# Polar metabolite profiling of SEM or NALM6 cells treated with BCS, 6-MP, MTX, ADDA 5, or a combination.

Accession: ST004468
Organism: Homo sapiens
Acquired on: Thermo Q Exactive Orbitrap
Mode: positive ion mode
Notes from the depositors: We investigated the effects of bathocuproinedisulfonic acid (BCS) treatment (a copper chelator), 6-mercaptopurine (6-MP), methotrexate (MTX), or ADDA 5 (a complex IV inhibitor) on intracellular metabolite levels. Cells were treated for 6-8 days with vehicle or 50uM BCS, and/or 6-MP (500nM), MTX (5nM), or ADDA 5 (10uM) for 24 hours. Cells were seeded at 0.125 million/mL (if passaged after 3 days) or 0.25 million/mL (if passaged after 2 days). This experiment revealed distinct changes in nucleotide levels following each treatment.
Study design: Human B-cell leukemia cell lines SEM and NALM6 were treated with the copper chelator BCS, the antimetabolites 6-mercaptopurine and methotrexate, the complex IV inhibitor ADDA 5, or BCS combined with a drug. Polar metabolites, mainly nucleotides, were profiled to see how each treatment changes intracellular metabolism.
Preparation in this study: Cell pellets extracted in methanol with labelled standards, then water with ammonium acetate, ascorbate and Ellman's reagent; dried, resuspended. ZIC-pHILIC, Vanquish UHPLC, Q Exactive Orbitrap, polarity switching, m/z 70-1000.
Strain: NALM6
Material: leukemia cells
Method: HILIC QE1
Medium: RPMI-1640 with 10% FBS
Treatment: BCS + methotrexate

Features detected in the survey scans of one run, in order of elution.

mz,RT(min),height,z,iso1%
174.087,8.06,1.5e5,-,-
176.082,8.06,1.1e5,-,-
135.101,8.06,1.1e5,-,-
197.092,8.06,9.3e4,-,-
251.036,8.09,9.1e5,-,-
167.048,8.09,6.6e5,-,-
201.050,8.09,4.7e5,-,-
243.097,8.09,3.6e5,-,-
183.040,8.09,2.5e5,-,-
127.021,8.09,2.1e5,-,-
282.132,8.09,1.1e5,-,-
374.362,8.09,8.5e4,-,-
80.049,8.09,8.2e4,-,-
124.083,8.11,8.7e5,-,-
147.065,8.11,2.8e5,-,-
398.033,8.11,2.5e5,-,-
124.096,8.11,2.3e5,-,-
147.091,8.11,1.7e5,-,-
523.047,8.11,1.6e5,-,-
130.060,8.11,1.4e5,-,-
137.034,8.11,1.0e5,-,-
393.290,8.11,9.2e4,-,-
130.045,8.14,6.7e5,-,-
219.061,8.14,4.5e5,-,-
123.079,8.14,4.1e5,-,-
146.980,8.14,2.0e5,-,-
143.056,8.14,1.9e5,-,-
130.058,8.14,1.7e5,-,-
150.127,8.14,1.7e5,-,-
363.103,8.14,1.3e5,-,-
126.016,8.14,1.3e5,-,-
473.119,8.17,2.4e5,-,-
348.140,8.17,2.0e5,-,-
296.051,8.17,1.9e5,-,-
100.039,8.17,1.5e5,-,-
290.240,8.17,1.3e5,-,-
173.092,8.17,1.3e5,-,-
209.076,8.19,8.8e5,-,-
537.041,8.19,3.9e5,-,-
463.118,8.19,2.7e5,-,-
287.087,8.19,2.2e5,-,-
476.069,8.19,1.9e5,-,-
377.087,8.19,1.7e5,-,-
145.060,8.19,1.4e5,-,-
381.113,8.22,4.6e5,-,-
344.072,8.22,4.0e5,-,-
306.081,8.22,3.2e5,-,-
626.978,8.22,2.4e5,-,-
517.129,8.22,2.1e5,-,-
405.113,8.22,1.9e5,-,-
199.021,8.22,1.8e5,-,-
181.990,8.22,1.7e5,-,-
250.055,8.22,1.6e5,-,-
423.124,8.22,1.6e5,-,-
380.118,8.22,1.5e5,-,-
407.129,8.22,1.4e5,-,-
349.087,8.22,1.3e5,-,-
159.028,8.22,1.2e5,-,-
335.108,8.22,1.2e5,-,-
486.071,8.22,1.2e5,-,-
365.082,8.22,1.1e5,-,-
91.724,8.22,1.0e5,-,-
192.050,8.25,9.6e5,-,-
174.039,8.25,7.4e5,-,-
234.060,8.25,6.9e5,-,-
194.066,8.25,6.1e5,-,-
230.065,8.25,4.7e5,-,-
360.060,8.25,4.4e5,-,-
394.078,8.25,4.1e5,-,-
236.076,8.25,4.0e5,-,-
231.061,8.25,3.5e5,-,-
265.102,8.25,3.1e5,-,-
261.108,8.25,2.9e5,-,-
200.055,8.25,2.3e5,-,-
396.113,8.25,2.0e5,-,-
365.105,8.25,2.0e5,-,-
232.042,8.25,1.9e5,-,-
311.050,8.25,1.9e5,-,-
399.012,8.25,1.7e5,-,-
335.060,8.25,1.6e5,-,-
252.071,8.25,1.4e5,-,-
169.061,8.25,1.2e5,-,-
350.119,8.25,1.2e5,-,-
251.087,8.25,1.1e5,-,-
292.066,8.25,1.1e5,-,-
208.045,8.25,9.1e4,-,-
141.018,8.27,8.5e5,-,-
370.097,8.27,7.6e5,-,-
266.086,8.27,6.5e5,-,-
353.071,8.27,6.0e5,-,-
483.109,8.27,5.5e5,-,-
386.092,8.27,5.4e5,-,-
257.076,8.27,5.1e5,-,-
144.982,8.27,4.8e5,-,-
384.077,8.27,4.5e5,-,-
352.087,8.27,3.7e5,-,-
363.114,8.27,3.6e5,-,-
95.013,8.27,3.5e5,-,-
129.018,8.27,3.5e5,-,-
375.052,8.27,3.4e5,-,-
